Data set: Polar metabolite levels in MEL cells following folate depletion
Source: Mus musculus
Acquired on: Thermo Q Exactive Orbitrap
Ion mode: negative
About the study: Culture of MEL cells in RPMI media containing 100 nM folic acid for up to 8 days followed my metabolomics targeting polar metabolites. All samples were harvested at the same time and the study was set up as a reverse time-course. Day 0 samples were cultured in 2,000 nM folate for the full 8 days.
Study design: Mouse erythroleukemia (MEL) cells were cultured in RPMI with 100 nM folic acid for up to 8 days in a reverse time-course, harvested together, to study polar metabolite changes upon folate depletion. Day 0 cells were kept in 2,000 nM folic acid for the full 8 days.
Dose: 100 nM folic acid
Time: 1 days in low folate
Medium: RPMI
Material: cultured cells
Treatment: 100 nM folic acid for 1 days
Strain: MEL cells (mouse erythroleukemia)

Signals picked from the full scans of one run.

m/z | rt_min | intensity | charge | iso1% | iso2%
94.981 | 0.08 | 9.0e6 | - | - | -
172.958 | 0.53 | 1.1e6 | - | - | -
166.055 | 0.53 | 9.9e5 | - | - | -
232.925 | 0.53 | 6.0e5 | - | - | -
94.981 | 0.58 | 9.4e6 | - | - | -
172.959 | 1.17 | 7.4e5 | - | - | -
166.055 | 1.24 | 9.4e5 | - | - | -
166.055 | 1.42 | 1.0e6 | - | - | -
172.958 | 1.42 | 1.0e6 | - | - | -
232.925 | 1.42 | 6.0e5 | - | - | -
819.525 | 1.59 | 2.1e6 | 1 | 52 | 27
865.511 | 1.59 | 1.3e6 | 1 | 50 | -
773.541 | 1.59 | 8.8e5 | 1 | 52 | 27
834.534 | 1.59 | 7.0e5 | 1 | 68 | -
747.524 | 1.62 | 2.2e6 | 1 | 48 | 13
885.557 | 1.62 | 1.4e6 | 1 | 49 | -
883.542 | 1.62 | 1.4e6 | 1 | 49 | -
745.508 | 1.62 | 1.3e6 | 1 | 52 | -
808.520 | 1.62 | 7.7e5 | 1 | 49 | -
861.558 | 1.62 | 6.6e5 | 1 | 54 | 28
365.344 | 1.66 | 8.4e5 | 1 | 32 | -
764.524 | 1.66 | 6.9e5 | 1 | 46 | -
792.547 | 1.69 | 2.7e6 | 1 | 40 | 13
820.577 | 1.69 | 2.5e6 | 1 | 43 | 13
818.562 | 1.69 | 2.1e6 | 1 | 49 | -
846.595 | 1.69 | 1.5e6 | 1 | 53 | 17
790.531 | 1.69 | 7.2e5 | 1 | 41 | -
844.579 | 1.69 | 5.8e5 | 1 | 45 | -
283.265 | 1.71 | 6.4e6 | 1 | 19 | 2
281.250 | 1.71 | 1.8e6 | 1 | 21 | -
343.323 | 1.71 | 7.2e5 | 1 | 18 | -
341.308 | 1.71 | 6.7e5 | 1 | 23 | -
298.944 | 1.73 | 1.5e7 | 1 | 4 | 4
255.234 | 1.73 | 1.3e7 | 1 | 18 | 1
315.292 | 1.73 | 2.1e6 | 1 | 21 | -
374.247 | 1.76 | 7.4e6 | 1 | 23 | 2
205.160 | 1.81 | 1.6e6 | 1 | 16 | -
239.060 | 1.81 | 1.0e6 | - | - | -
599.323 | 1.81 | 9.8e5 | 1 | 35 | 7
299.260 | 1.81 | 7.7e5 | 1 | 21 | -
277.145 | 1.81 | 5.8e5 | 1 | 17 | -
293.177 | 1.83 | 7.1e6 | 1 | 19 | 2
94.981 | 1.85 | 1.0e7 | - | - | -
597.307 | 1.85 | 7.1e5 | 1 | 30 | -
199.171 | 1.85 | 6.8e5 | 1 | 12 | -
269.140 | 1.88 | 8.9e5 | 1 | 14 | -
582.344 | 1.88 | 7.6e5 | 1 | 29 | -
185.155 | 1.93 | 9.5e5 | 1 | 10 | -
157.124 | 1.95 | 1.0e7 | 1 | 10 | -
556.329 | 1.95 | 1.7e6 | 1 | 28 | 6
498.291 | 1.95 | 8.3e5 | 1 | 34 | -
165.041 | 1.97 | 5.8e6 | 1 | 4 | 6
270.118 | 1.97 | 9.0e5 | 1 | 16 | -
166.041 | 1.97 | 6.1e5 | - | - | -
171.140 | 2.00 | 2.0e7 | 1 | 11 | -
143.108 | 2.02 | 9.8e6 | 1 | 9 | -
94.981 | 2.05 | 1.1e7 | - | - | -
95.980 | 2.05 | 5.8e5 | - | - | -
242.177 | 2.07 | 2.6e6 | 1 | 14 | -
448.309 | 2.07 | 9.6e5 | 1 | 29 | 5
76.970 | 2.07 | 5.6e5 | - | - | -
129.092 | 2.14 | 7.1e6 | 1 | 8 | -
187.008 | 2.17 | 1.0e6 | 1 | 7 | 5
231.124 | 2.17 | 8.7e5 | - | - | -
237.125 | 2.19 | 1.6e6 | 1 | 11 | -
254.698 | 2.19 | 8.9e5 | 3 | 24 | -
185.028 | 2.19 | 8.2e5 | 1 | 9 | -
129.056 | 2.21 | 7.8e6 | 1 | 7 | -
115.077 | 2.21 | 7.5e6 | - | - | -
202.109 | 2.24 | 1.0e6 | 1 | 10 | -
94.981 | 2.51 | 9.1e6 | - | - | -
91.022 | 2.53 | 2.1e6 | - | - | -
149.001 | 2.53 | 6.6e5 | 1 | 4 | -
166.055 | 2.56 | 9.4e5 | - | - | -
91.022 | 2.60 | 3.0e6 | 1 | 3 | 4
83.014 | 2.73 | 6.7e5 | 1 | 4 | -
94.981 | 2.77 | 1.1e7 | - | - | -
144.031 | 2.85 | 1.1e6 | 1 | 5 | -
101.061 | 2.92 | 8.5e5 | 1 | 7 | -
100.986 | 3.04 | 1.7e6 | - | - | -
121.041 | 3.04 | 1.5e6 | 1 | 7 | -
166.055 | 3.07 | 1.1e6 | - | - | -
121.030 | 3.09 | 8.9e6 | 1 | 7 | -
94.981 | 3.16 | 1.0e7 | - | - | -
353.050 | 3.21 | 3.6e6 | 1 | 20 | 4
166.055 | 3.41 | 1.1e6 | - | - | -
76.970 | 3.41 | 5.8e5 | - | - | -
161.010 | 3.46 | 5.6e5 | 1 | 6 | -
87.045 | 3.53 | 6.6e5 | 1 | 6 | -
111.020 | 3.65 | 1.3e6 | 1 | 5 | -
172.958 | 3.68 | 1.2e6 | - | - | -
232.925 | 3.68 | 5.6e5 | - | - | -
168.067 | 3.70 | 1.3e6 | 1 | 8 | -
76.970 | 3.70 | 5.9e5 | - | - | -
111.009 | 3.78 | 8.8e5 | - | - | -
94.981 | 3.82 | 1.2e7 | - | - | -
94.981 | 3.87 | 1.3e7 | - | - | -
95.980 | 3.87 | 7.0e5 | - | - | -
95.980 | 4.07 | 7.1e5 | - | - | -
166.055 | 4.09 | 1.3e6 | - | - | -
